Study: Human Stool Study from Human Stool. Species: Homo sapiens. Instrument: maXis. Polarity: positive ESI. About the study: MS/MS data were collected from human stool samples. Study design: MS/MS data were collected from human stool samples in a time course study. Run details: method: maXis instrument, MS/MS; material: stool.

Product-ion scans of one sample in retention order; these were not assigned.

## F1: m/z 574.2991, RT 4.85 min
120.083   617
159.091   1000
191.117   404
201.125   270
204.116   222
215.138   207
217.130   230
229.120   231
229.156   214
231.170   203
239.110   214
240.099   336
247.148   195
257.122   362
263.136   263
315.140   254
339.664   189
368.155   209

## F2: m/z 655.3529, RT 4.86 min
120.082   118
133.085   136
145.098   69
173.094   96
177.114   101
185.125   70
203.085   73
219.113   93
261.133   82
287.146   71
305.157   68
320.156   136
437.226   150
612.321   67
652.341   88
652.840   167
653.832   91
655.353   1000

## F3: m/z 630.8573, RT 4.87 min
133.087   1000
137.067   281
157.090   333
183.107   261
187.150   277
217.104   281
229.155   413
243.122   368
261.129   259
287.149   349
305.157   618
349.183   571
393.212   522
437.235   511
481.266   562
482.277   261
525.294   349
609.324   316

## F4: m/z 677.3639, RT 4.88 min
133.086   91
213.091   47
229.156   57
243.130   47
261.126   51
263.103   55
263.138   48
277.095   48
305.157   53
362.174   50
393.207   97
437.234   49
477.226   46
525.282   59
674.357   204
674.854   128
675.364   77
677.366   1000

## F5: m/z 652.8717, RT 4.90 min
120.082   281
131.072   375
133.086   1000
155.071   351
177.111   277
215.141   153
217.105   177
221.141   219
261.137   340
305.159   227
306.161   154
321.117   176
349.175   314
393.209   318
437.233   291
459.265   165
481.259   333
525.289   214

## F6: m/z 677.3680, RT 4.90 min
133.088   99
155.073   54
177.114   119
261.131   57
265.148   54
287.150   68
305.155   51
331.174   67
349.182   60
350.133   50
393.209   107
437.248   55
438.234   49
475.239   51
674.353   138
674.859   71
675.356   75
677.365   1000

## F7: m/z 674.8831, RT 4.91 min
111.042   304
131.068   414
133.085   1000
177.110   562
268.160   299
289.150   258
305.152   350
327.207   423
389.177   260
393.207   477
419.230   394
437.237   328
438.243   277
449.205   275
481.261   338
482.251   258
525.289   365
593.312   277

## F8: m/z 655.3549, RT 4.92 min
133.088   67
155.069   25
159.089   28
177.114   32
195.120   25
217.106   29
229.153   29
261.128   39
349.185   37
393.208   31
437.237   49
481.264   72
525.293   31
652.346   107
652.846   83
653.343   83
653.851   31
655.353   1000

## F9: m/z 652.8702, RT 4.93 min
111.046   328
133.088   1000
177.113   492
233.075   238
261.129   452
305.155   224
327.132   405
349.186   445
375.201   262
393.210   517
394.212   295
437.234   609
481.263   514
482.224   422
483.234   257
525.289   363
569.311   322
630.329   242

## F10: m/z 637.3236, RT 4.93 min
343.164   370
344.173   1000
345.176   242
468.248   47
469.256   208
470.260   76
512.238   142
637.323   320

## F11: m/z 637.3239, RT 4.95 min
343.166   386
344.173   1000
345.176   212
469.258   159
470.258   57
512.238   142
513.240   40
637.324   381

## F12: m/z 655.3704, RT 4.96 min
111.044   383
133.086   1000
137.060   241
155.071   330
177.114   757
195.122   345
199.098   261
229.150   182
243.119   241
261.132   221
283.177   213
327.195   218
331.172   433
437.235   195
481.265   258
652.341   438
652.845   368
653.346   355

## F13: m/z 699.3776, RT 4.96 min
133.086   165
144.077   59
155.069   66
175.100   56
177.112   76
180.108   60
201.122   56
221.128   60
349.179   64
393.214   140
437.236   90
481.265   92
525.289   69
696.366   204
696.870   189
697.372   79
697.873   64
699.376   1000

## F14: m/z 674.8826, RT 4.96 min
133.086   1000
137.061   422
155.071   278
175.095   248
177.112   684
195.122   307
243.128   422
261.130   559
287.146   513
305.159   374
349.181   541
375.197   234
393.207   332
437.238   471
438.238   243
481.258   595
525.289   290
652.330   234

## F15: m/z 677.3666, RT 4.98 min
131.069   24
133.086   125
175.097   24
177.112   40
217.102   21
243.124   18
261.132   43
305.158   46
349.186   59
393.212   36
437.233   55
481.264   34
525.292   43
674.357   143
674.857   109
675.359   78
675.859   32
677.364   1000

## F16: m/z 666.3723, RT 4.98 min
133.087   988
175.092   270
217.106   367
229.152   300
261.129   434
305.157   573
349.182   614
373.176   272
375.205   262
393.208   714
419.232   251
437.235   659
467.245   269
481.260   1000
503.250   291
525.287   652
609.307   306
613.334   255

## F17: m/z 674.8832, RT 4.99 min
133.087   873
155.071   255
177.115   280
195.124   206
205.109   198
215.137   281
243.122   199
261.126   278
287.150   244
305.159   681
349.184   435
350.194   215
393.212   677
437.236   711
473.242   190
481.264   1000
525.287   252
569.310   234

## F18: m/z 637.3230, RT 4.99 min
120.083   49
229.155   48
271.147   54
343.164   411
344.172   1000
345.175   203
468.251   50
469.254   238
470.260   73
512.237   162
637.320   358

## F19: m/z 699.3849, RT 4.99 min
133.085   126
155.071   40
177.113   98
219.136   41
221.135   48
261.129   44
287.147   44
349.181   74
393.205   57
419.225   47
437.232   95
438.238   43
481.256   46
525.284   38
696.368   154
696.875   83
697.377   65
699.379   1000

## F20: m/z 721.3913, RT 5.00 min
133.088   101
143.084   48
177.113   105
217.108   71
221.133   71
261.137   57
263.140   60
305.156   71
393.206   53
437.236   83
481.267   86
482.276   53
525.293   63
569.317   78
718.385   170
718.880   97
719.385   225
721.389   1000

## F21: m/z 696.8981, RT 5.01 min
99.045   349
111.043   332
131.072   291
133.087   1000
155.067   450
166.087   293
177.113   565
217.106   435
243.122   335
261.130   296
287.149   285
305.157   409
331.176   305
349.179   683
393.212   439
437.234   443
481.259   674
525.288   480

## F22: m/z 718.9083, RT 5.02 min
126.057   369
127.075   272
133.087   1000
136.079   280
155.070   388
156.076   299
157.091   246
175.093   253
177.111   242
283.171   250
305.155   372
331.179   250
341.184   259
349.180   274
393.208   312
419.224   416
437.236   410
569.304   545

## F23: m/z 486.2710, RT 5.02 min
138.092   73
139.102   71
161.130   72
168.067   77
168.097   77
189.043   118
196.106   120
197.124   123
207.051   114
263.136   103
343.175   101
345.143   210
349.191   91
358.260   87
359.198   93
361.185   1000
362.190   211
486.270   251

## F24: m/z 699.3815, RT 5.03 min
133.086   147
155.072   39
177.112   101
217.112   20
221.139   27
261.129   21
305.158   25
349.184   39
393.211   44
437.239   45
481.260   73
525.286   33
569.320   27
696.370   170
696.872   98
697.371   85
697.877   27
699.380   1000

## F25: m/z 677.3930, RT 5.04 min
113.058   195
133.086   1000
137.059   379
155.072   392
175.097   210
177.112   701
178.112   167
199.097   228
239.144   189
243.123   170
261.135   196
287.147   181
331.172   185
393.210   201
437.231   183
463.253   196
674.353   188
675.353   237

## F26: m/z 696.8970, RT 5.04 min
133.086   1000
144.074   245
175.095   554
177.113   652
199.098   339
201.117   275
261.129   495
283.178   242
305.157   618
331.174   294
349.184   285
375.202   412
393.213   311
437.235   683
481.260   583
525.287   672
569.312   385
674.841   280

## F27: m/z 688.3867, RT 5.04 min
133.087   854
137.062   315
171.113   409
177.112   965
195.122   362
199.100   496
217.111   437
229.052   345
243.123   581
259.100   375
261.132   509
305.153   546
327.198   352
349.186   819
393.208   928
437.234   841
481.259   1000
482.265   578

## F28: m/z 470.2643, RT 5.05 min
110.072   76
120.079   94
126.090   81
133.084   84
156.076   87
166.085   260
180.103   88
199.179   176
251.077   74
273.162   87
277.095   101
305.158   97
313.136   77
344.173   91
345.180   1000
346.185   202
437.247   120
470.264   376

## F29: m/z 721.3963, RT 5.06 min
111.046   23
126.053   16
133.086   99
177.114   66
261.131   31
283.175   17
305.157   40
331.172   27
349.184   33
393.212   43
437.235   22
477.230   16
481.263   36
525.286   27
718.382   87
718.885   75
719.385   56
721.391   1000

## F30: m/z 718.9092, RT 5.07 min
133.086   1000
137.062   140
155.070   164
175.095   177
177.113   253
217.106   212
221.135   138
243.121   332
261.132   189
287.144   168
305.159   442
349.184   253
393.208   287
437.234   344
481.260   240
482.264   164
525.286   297
547.265   215
